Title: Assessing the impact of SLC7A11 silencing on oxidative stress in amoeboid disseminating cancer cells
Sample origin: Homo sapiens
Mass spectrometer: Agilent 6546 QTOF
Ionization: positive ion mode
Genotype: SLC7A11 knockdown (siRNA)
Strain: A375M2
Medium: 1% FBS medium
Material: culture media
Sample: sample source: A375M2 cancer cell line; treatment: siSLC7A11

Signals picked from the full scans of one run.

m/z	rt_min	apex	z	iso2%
198.939	0.20	5.5e4	1	15
126.127	0.45	5.3e4	1	-
214.917	0.72	1.7e5	-	-
246.933	0.84	5.1e4	-	-
376.891	0.85	7.3e4	1	-
218.938	0.85	5.3e4	-	-
176.979	1.25	4.7e4	-	-
742.805	1.25	4.2e4	-	-
176.970	1.29	7.3e5	1	-
352.933	1.29	1.3e5	1	-
158.960	1.30	7.2e5	-	-
374.911	1.32	8.7e4	-	-
550.874	1.32	5.9e4	1	-
140.949	1.34	9.3e4	1	-
158.968	1.35	4.5e4	1	21
198.952	1.42	2.1e5	-	-
566.842	1.42	1.2e5	-	-
390.880	1.80	2.0e5	-	-
374.903	1.95	5.8e4	-	-
412.860	2.37	4.8e4	-	-
425.196	2.60	1.1e5	1	4
600.280	2.60	1.1e5	1	-
176.091	2.62	9.1e4	1	-
582.269	2.62	7.6e4	1	-
196.906	2.69	2.4e5	-	-
428.827	2.69	7.7e4	1	5
118.920	2.70	2.3e5	-	-
116.940	2.70	8.7e4	-	-
102.925	2.70	8.2e4	-	-
117.930	2.70	5.8e4	-	-
298.869	2.72	1.3e5	1	3
252.863	2.72	5.6e4	-	-
282.891	2.72	5.5e4	-	-
174.877	2.74	4.4e4	-	-
214.916	2.79	6.5e5	1	2
140.916	2.79	2.0e5	-	-
344.873	2.80	6.7e4	1	5
458.853	2.80	5.3e4	1	19
328.896	2.80	4.4e4	1	18
474.830	2.80	4.3e4	1	8
198.939	2.82	2.6e5	1	18
263.145	2.85	2.1e5	1	-
182.961	2.85	8.9e4	-	-
221.123	2.85	6.0e4	1	-
246.118	2.85	4.9e4	1	-
108.961	2.87	4.2e4	-	-
600.280	2.90	1.4e5	1	6
164.919	2.95	7.9e4	-	-
600.280	3.00	5.3e5	1	7
582.270	3.00	1.9e5	1	7
263.145	3.00	6.0e4	-	-
191.076	3.02	1.6e5	1	-
614.295	3.17	6.0e4	1	8
191.039	3.19	1.1e5	1	-
283.068	3.19	5.3e4	1	-
203.051	3.29	4.8e5	1	2
104.106	3.32	2.3e5	1	1
118.086	3.35	1.4e5	1	-
162.111	3.39	7.2e4	1	-
113.029	3.42	4.9e4	1	6
122.071	3.44	6.5e5	1	-
144.047	3.44	2.4e5	1	5
365.103	3.45	1.6e5	1	5
114.065	3.47	3.0e5	1	-
132.076	3.52	1.5e5	1	-
146.117	3.55	9.7e4	1	-
203.149	3.57	1.4e5	1	-
527.155	3.57	1.4e5	1	6
427.093	3.57	1.2e5	1	12
449.075	3.57	8.8e4	1	9
116.070	3.57	7.5e4	1	-
158.128	3.57	5.4e4	1	-
167.092	3.59	9.6e4	-	-
110.071	3.59	7.8e4	1	26
160.132	3.59	4.8e4	-	-
170.117	3.59	4.8e4	-	-
294.141	3.60	4.7e5	1	2
130.086	3.60	3.5e5	1	-
199.107	3.60	1.3e5	1	-
144.101	3.60	7.6e4	1	5
281.123	3.60	5.9e4	1	-
112.050	3.60	5.3e4	-	-
258.143	3.60	4.2e4	1	-
272.159	3.62	1.6e6	1	2
158.117	3.62	5.5e4	1	-
195.112	3.64	1.5e5	1	1
204.122	3.64	1.4e5	1	-
209.127	3.65	2.0e6	1	1
255.132	3.65	1.6e5	1	-
226.154	3.65	1.4e5	1	2
181.096	3.65	6.5e4	1	-
316.123	3.67	2.8e5	1	2
314.206	3.72	1.4e5	1	-
229.153	3.74	7.2e4	1	-
204.133	3.74	5.0e4	1	-
152.070	3.77	7.9e4	1	-
134.059	3.77	5.8e4	1	-
203.051	3.85	2.2e5	1	2
273.110	3.87	8.2e4	1	3
162.049	3.89	1.3e5	-	-
295.092	3.89	4.9e4	1	-
294.141	4.19	4.1e5	1	2
272.159	4.20	1.8e6	1	2
209.127	4.20	1.6e6	1	1
123.054	4.20	7.7e5	1	-
255.132	4.20	1.7e5	1	-
226.154	4.20	1.6e5	1	-
130.085	4.20	8.7e4	1	-
281.123	4.20	8.4e4	1	-
181.096	4.20	6.2e4	1	-
286.174	4.20	6.1e4	-	-
235.117	4.20	4.9e4	1	11
508.148	4.22	5.3e4	1	-
133.031	4.24	1.7e5	1	6
104.052	4.24	1.4e5	1	6
152.076	4.24	1.2e5	-	-
150.056	4.24	7.7e4	1	7
102.054	4.24	6.8e4	1	13
170.080	4.25	3.5e5	1	1
215.015	4.25	1.6e5	1	2
236.997	4.25	1.4e5	1	2
451.004	4.25	6.8e4	1	6
152.070	4.27	2.6e6	1	1
134.059	4.27	1.4e6	1	-
124.075	4.27	6.4e5	1	-
106.064	4.27	1.5e5	-	-
314.205	4.27	1.1e5	1	-
423.006	4.27	9.1e4	1	5
123.067	4.27	7.0e4	-	-
204.133	4.27	5.3e4	1	-
444.987	4.27	5.2e4	1	-
489.063	4.29	9.3e4	1	5
360.022	4.29	5.9e4	1	-
167.996	4.30	7.7e4	1	-
130.049	4.32	9.3e5	1	1
297.037	4.32	2.3e5	1	3
140.001	4.32	7.9e4	1	-
121.990	4.32	6.4e4	1	-
426.079	4.34	2.3e5	1	4
322.146	4.34	1.4e5	1	2
283.138	4.34	1.3e5	1	2
410.102	4.34	1.0e5	1	19
237.133	4.34	9.1e4	1	-
555.121	4.34	7.3e4	1	7
152.031	4.34	5.5e4	-	-
269.043	4.34	4.5e4	1	-
300.165	4.35	1.1e7	1	2
195.111	4.35	1.4e6	1	-
241.117	4.35	3.5e5	1	2
130.097	4.35	2.2e5	1	-
174.013	4.35	1.1e5	1	-
197.127	4.35	8.4e4	1	-
256.175	4.35	6.2e4	1	-
258.143	4.35	5.7e4	1	-
344.128	4.35	5.4e4	1	-
301.257	4.35	4.6e4	-	-
158.091	4.37	5.6e4	1	-
155.080	4.40	2.0e6	1	1
201.086	4.40	2.3e5	1	2
113.070	4.40	2.1e5	1	-
497.116	4.40	5.8e4	1	8
126.054	4.42	7.8e5	1	1
368.074	4.42	8.5e4	1	5
245.049	4.44	9.7e4	1	-
223.067	4.44	5.7e4	1	-
239.032	4.44	4.7e4	1	-
439.111	4.44	4.5e4	1	-
414.995	4.45	4.7e4	1	-
445.005	4.99	5.2e4	1	-
185.091	5.00	5.9e5	1	1
195.111	5.02	2.1e5	1	-
253.078	5.02	2.0e5	1	2
231.096	5.02	1.2e5	1	2
258.143	5.02	7.8e4	1	-
241.117	5.02	6.7e4	1	-
204.062	5.04	9.4e4	1	-
136.075	5.05	2.5e6	1	1
123.043	5.05	1.6e6	1	1
119.048	5.05	8.3e5	1	-
165.053	5.05	7.4e5	1	1
182.080	5.05	6.7e5	1	1
147.043	5.05	3.1e5	1	1
121.064	5.05	1.8e5	1	-
107.048	5.05	1.4e5	1	-
137.059	5.05	8.5e4	-	-
109.064	5.05	8.3e4	1	-
117.056	5.05	4.2e4	-	-
105.044	5.07	1.3e5	1	-
118.064	5.09	1.2e5	-	-
103.053	5.09	1.0e5	1	9
395.989	5.10	7.0e4	-	-
272.159	5.24	1.2e6	1	2
209.127	5.24	9.3e5	1	1
255.132	5.24	1.2e5	1	3
226.153	5.24	9.5e4	1	-
133.031	5.30	4.7e4	1	10
214.917	5.47	1.3e5	-	-
196.906	5.47	9.7e4	-	-
118.920	5.47	5.4e4	-	-
390.879	5.49	5.3e4	-	-
